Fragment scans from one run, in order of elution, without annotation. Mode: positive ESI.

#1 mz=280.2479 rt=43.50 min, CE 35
149.050; 36 | 167.101; 11 | 201.215; 8 | 204.835; 100 | 232.965; 13
234.095; 18 | 235.062; 34 | 236.106; 8 | 249.048; 13 | 263.100; 9

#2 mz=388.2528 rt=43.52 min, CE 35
371.197; 100 | 372.299; 13

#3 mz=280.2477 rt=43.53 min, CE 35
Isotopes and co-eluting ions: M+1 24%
148.994; 30 | 201.146; 14 | 204.918; 100 | 220.943; 7 | 233.054; 13
234.058; 13 | 235.089; 19 | 240.076; 7 | 249.059; 9 | 263.201; 8

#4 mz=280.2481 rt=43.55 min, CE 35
149.026; 33 | 167.118; 8 | 201.115; 10 | 204.859; 100 | 205.929; 9
233.022; 14 | 234.172; 13 | 235.047; 28 | 239.985; 7 | 249.110; 11

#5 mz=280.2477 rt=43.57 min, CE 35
149.143; 33 | 167.032; 7 | 200.994; 14 | 204.898; 100 | 205.890; 8
233.110; 15 | 234.064; 14 | 235.000; 25 | 249.091; 18 | 263.129; 7

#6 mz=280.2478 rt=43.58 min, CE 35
149.050; 29 | 166.951; 9 | 201.018; 13 | 204.892; 100 | 233.008; 14
234.057; 11 | 235.015; 21 | 249.136; 9 | 263.064; 9 | 265.045; 7

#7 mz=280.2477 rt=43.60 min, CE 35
149.079; 37 | 167.127; 10 | 201.203; 12 | 204.854; 100 | 205.828; 6
233.163; 19 | 234.088; 17 | 235.114; 23 | 248.903; 9 | 265.115; 9

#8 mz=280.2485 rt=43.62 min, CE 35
149.101; 35 | 167.067; 8 | 201.071; 11 | 204.908; 100 | 205.960; 8
233.141; 22 | 234.091; 11 | 235.037; 29 | 249.151; 8 | 263.128; 11

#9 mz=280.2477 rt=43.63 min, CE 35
149.083; 36 | 167.085; 9 | 201.173; 11 | 204.817; 100 | 233.043; 17
234.107; 16 | 235.174; 24 | 249.068; 13 | 262.990; 7 | 265.169; 7

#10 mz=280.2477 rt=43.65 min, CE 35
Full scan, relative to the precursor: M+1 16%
149.035; 42 | 167.158; 12 | 201.195; 7 | 204.860; 100 | 206.010; 13
233.077; 15 | 234.096; 13 | 235.131; 27 | 249.161; 20 | 263.120; 15

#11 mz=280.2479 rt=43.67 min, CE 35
149.148; 37 | 167.048; 8 | 201.054; 10 | 204.901; 100 | 223.062; 8
233.110; 14 | 234.106; 17 | 235.128; 20 | 249.213; 11 | 263.179; 7

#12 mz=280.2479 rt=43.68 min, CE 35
149.118; 32 | 201.147; 18 | 204.857; 100 | 205.966; 9 | 233.040; 22
234.026; 17 | 235.026; 25 | 248.999; 13 | 263.057; 11 | 265.150; 11

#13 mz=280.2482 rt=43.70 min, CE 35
149.122; 36 | 201.044; 18 | 204.834; 100 | 205.953; 10 | 232.982; 15
233.959; 12 | 235.112; 25 | 249.213; 12 | 263.193; 7 | 265.087; 6

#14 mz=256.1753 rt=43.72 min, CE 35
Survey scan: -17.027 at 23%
214.961; 4 | 239.077; 100

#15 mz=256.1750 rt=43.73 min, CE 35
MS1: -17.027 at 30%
214.995; 5 | 239.091; 100

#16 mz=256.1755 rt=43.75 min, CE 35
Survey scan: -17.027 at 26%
214.898; 4 | 239.084; 100

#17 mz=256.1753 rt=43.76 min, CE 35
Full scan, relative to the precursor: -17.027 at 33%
214.905; 4 | 239.119; 100

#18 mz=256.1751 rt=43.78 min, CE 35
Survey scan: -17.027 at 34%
214.885; 5 | 239.099; 100

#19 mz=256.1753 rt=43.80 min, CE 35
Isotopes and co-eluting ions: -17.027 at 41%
239.090; 100

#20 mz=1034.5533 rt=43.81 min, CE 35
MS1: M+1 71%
398.380; 7 | 416.419; 11 | 578.487; 6 | 872.514; 4 | 902.541; 8
1016.583; 100 | 1017.623; 54 | 1018.557; 5

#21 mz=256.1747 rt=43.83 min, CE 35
214.899; 4 | 239.090; 100

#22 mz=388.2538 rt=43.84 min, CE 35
371.194; 100 | 372.272; 13

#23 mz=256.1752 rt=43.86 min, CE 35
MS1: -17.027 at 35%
214.925; 4 | 239.102; 100

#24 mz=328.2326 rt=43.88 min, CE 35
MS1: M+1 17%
283.156; 100 | 284.189; 12

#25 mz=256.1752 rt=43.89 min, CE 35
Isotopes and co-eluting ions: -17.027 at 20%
239.096; 100

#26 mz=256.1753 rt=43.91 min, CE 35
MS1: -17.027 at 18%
239.085; 100

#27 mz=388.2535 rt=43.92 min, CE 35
371.177; 100 | 372.159; 14

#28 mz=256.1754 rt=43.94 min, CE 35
239.126; 100

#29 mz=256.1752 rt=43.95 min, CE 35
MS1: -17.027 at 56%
214.920; 5 | 239.118; 100

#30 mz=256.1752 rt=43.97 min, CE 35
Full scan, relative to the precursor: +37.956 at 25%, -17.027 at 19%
239.133; 100

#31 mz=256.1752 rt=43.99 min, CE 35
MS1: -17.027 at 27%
214.959; 5 | 239.143; 100

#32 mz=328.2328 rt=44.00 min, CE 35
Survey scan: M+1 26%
283.186; 100 | 284.192; 13

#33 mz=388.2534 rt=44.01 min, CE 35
371.234; 100 | 372.297; 14

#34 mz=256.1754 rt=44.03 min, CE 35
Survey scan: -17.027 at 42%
239.113; 100

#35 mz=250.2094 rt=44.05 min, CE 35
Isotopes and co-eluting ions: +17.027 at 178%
101.074; 6 | 115.026; 32 | 117.050; 14 | 173.057; 100 | 174.141; 9
174.994; 7 | 231.006; 5

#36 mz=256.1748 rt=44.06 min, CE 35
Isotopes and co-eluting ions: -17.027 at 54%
239.214; 100

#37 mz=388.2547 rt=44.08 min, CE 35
371.168; 100 | 372.271; 13

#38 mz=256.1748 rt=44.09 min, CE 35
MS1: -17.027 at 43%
239.115; 100

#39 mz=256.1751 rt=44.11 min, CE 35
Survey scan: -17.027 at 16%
215.046; 4 | 239.108; 100

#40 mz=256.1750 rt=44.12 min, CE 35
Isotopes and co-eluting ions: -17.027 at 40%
239.133; 100

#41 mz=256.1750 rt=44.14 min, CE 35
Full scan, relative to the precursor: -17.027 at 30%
214.973; 4 | 239.092; 100

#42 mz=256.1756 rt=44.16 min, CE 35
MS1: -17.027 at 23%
239.065; 100

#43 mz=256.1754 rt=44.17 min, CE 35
239.103; 100

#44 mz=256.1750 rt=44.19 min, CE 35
214.907; 4 | 239.087; 100

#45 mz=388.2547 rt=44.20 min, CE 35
371.205; 100 | 372.231; 14

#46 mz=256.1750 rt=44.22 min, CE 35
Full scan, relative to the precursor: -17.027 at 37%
239.090; 100

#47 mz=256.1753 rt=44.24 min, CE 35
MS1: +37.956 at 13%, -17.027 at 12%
239.111; 100

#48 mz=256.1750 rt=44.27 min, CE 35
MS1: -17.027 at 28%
239.149; 100

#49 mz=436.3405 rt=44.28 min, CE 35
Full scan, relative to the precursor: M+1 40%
390.922; 100 | 391.996; 23

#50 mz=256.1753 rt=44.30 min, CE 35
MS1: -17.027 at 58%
214.847; 6 | 239.095; 100

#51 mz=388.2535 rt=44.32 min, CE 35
371.208; 100 | 372.226; 12

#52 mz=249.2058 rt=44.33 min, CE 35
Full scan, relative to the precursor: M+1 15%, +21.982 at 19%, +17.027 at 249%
100.973; 6 | 114.982; 32 | 117.086; 12 | 173.024; 100 | 174.079; 8
174.997; 8 | 231.006; 6

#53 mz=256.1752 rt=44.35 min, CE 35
239.101; 100

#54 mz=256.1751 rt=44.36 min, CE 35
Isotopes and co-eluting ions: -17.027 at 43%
215.015; 4 | 239.099; 100

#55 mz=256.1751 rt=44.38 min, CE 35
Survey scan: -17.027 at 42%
214.918; 5 | 239.143; 100

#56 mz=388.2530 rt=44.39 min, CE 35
371.182; 100 | 372.273; 13

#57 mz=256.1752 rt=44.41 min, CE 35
215.047; 5 | 239.067; 100

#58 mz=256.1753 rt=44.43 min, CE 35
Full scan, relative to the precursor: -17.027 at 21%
215.056; 4 | 239.117; 100

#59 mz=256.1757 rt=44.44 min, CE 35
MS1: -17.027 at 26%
214.978; 4 | 239.134; 100

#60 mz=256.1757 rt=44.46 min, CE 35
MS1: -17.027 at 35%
214.987; 5 | 239.135; 100

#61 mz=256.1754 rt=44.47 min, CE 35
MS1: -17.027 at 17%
214.846; 4 | 239.128; 100

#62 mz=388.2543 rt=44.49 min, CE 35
371.209; 100 | 372.165; 13

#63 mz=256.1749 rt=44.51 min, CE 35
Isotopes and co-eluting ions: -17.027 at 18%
239.119; 100

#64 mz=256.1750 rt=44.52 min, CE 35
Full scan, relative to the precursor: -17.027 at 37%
215.087; 4 | 239.115; 100

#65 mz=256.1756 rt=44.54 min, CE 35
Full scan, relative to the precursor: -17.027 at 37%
214.950; 5 | 239.114; 100

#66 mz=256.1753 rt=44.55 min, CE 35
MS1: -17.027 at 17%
239.118; 100

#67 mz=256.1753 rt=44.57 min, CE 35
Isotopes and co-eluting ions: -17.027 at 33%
214.985; 4 | 239.096; 100

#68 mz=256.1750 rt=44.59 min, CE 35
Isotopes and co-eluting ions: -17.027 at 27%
214.933; 5 | 239.183; 100

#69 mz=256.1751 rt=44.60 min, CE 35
239.074; 100

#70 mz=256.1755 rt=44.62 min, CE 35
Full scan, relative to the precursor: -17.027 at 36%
214.925; 4 | 239.160; 100

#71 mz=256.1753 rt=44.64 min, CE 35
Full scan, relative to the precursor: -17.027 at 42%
214.943; 4 | 239.088; 100

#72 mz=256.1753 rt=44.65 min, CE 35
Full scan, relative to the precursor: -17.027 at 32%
239.205; 100

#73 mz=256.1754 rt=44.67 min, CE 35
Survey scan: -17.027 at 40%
215.047; 4 | 239.103; 100

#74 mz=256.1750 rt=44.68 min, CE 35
239.118; 100

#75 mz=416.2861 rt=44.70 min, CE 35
371.208; 100 | 372.234; 15

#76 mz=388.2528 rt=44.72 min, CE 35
371.156; 100 | 372.251; 14

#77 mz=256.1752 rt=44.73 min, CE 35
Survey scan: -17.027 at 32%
215.053; 4 | 239.090; 100

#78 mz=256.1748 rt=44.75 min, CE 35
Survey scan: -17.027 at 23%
214.933; 4 | 239.095; 100

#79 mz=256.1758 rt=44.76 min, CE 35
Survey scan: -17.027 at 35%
239.096; 100

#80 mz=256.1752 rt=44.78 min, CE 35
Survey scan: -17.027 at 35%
239.166; 100

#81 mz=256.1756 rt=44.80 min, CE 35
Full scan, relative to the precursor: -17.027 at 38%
239.195; 100

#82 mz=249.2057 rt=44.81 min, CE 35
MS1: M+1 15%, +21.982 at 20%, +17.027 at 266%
100.971; 6 | 114.978; 32 | 117.051; 10 | 173.056; 100 | 174.098; 11
175.029; 6 | 231.094; 6

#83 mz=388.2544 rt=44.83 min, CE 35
371.211; 100 | 372.187; 14

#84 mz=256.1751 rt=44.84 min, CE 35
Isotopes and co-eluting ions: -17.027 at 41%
214.961; 5 | 239.131; 100

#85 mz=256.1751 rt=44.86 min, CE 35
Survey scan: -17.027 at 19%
239.104; 100

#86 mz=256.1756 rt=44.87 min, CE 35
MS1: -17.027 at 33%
214.903; 6 | 239.192; 100

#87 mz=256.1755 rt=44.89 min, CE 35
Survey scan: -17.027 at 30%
215.009; 6 | 239.137; 100

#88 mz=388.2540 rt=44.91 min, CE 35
371.208; 100 | 372.202; 13

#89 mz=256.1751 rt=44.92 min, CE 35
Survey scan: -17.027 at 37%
215.011; 5 | 239.122; 100

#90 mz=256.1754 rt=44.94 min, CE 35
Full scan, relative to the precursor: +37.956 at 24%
214.996; 4 | 239.080; 100

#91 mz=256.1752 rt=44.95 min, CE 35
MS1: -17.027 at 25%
214.978; 5 | 239.120; 100

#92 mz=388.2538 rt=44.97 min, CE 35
371.205; 100 | 372.297; 14

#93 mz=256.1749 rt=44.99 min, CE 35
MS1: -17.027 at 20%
239.199; 100

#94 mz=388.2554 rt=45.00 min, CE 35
371.147; 100 | 372.206; 14

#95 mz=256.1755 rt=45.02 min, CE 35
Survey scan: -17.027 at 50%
214.892; 5 | 239.239; 100

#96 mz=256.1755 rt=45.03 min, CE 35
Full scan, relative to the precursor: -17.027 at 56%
214.984; 4 | 239.137; 100

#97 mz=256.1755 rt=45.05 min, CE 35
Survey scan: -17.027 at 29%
214.916; 4 | 239.154; 100

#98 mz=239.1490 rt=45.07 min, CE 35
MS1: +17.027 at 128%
133.160; 7 | 195.131; 100

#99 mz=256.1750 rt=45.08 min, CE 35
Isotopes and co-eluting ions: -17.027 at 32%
239.110; 100

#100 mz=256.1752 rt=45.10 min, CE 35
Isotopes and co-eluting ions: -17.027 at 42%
239.131; 100

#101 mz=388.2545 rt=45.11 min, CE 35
371.180; 100 | 372.134; 11

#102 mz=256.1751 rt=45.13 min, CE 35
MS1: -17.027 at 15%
214.948; 4 | 239.106; 100

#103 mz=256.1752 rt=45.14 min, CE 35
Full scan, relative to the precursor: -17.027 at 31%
239.130; 100

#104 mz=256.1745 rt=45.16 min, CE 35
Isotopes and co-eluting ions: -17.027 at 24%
239.125; 100

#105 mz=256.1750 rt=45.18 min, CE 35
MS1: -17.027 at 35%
239.136; 100

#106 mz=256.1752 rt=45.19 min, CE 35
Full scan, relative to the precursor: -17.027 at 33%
239.091; 100

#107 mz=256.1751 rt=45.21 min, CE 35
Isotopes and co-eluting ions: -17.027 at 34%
239.140; 100

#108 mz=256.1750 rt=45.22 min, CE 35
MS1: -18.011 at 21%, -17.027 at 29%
215.048; 4 | 239.136; 100

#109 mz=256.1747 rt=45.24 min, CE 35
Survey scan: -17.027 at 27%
214.852; 5 | 239.139; 100

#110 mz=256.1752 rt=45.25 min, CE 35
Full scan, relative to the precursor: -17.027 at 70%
214.911; 5 | 239.122; 100

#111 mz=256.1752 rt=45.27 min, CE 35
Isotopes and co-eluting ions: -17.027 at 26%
239.088; 100

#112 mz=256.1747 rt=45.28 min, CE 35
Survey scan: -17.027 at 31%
214.930; 4 | 239.089; 100

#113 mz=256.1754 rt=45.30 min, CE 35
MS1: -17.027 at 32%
215.045; 5 | 239.159; 100

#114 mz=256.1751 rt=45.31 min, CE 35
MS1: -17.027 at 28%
239.092; 100

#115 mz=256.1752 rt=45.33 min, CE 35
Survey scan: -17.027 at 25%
215.004; 4 | 239.124; 100

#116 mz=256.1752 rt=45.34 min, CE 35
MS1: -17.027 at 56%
214.953; 4 | 239.094; 100

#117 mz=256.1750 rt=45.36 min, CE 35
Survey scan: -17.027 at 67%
239.096; 100

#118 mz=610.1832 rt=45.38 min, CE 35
221.172; 5 | 267.142; 23 | 281.057; 13 | 355.075; 100 | 356.079; 24
370.938; 8

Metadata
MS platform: LTQ-FT (Thermo Fisher Scientific)
This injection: blank or medium control
Study: Lotus japonicus flower metabolite analysis
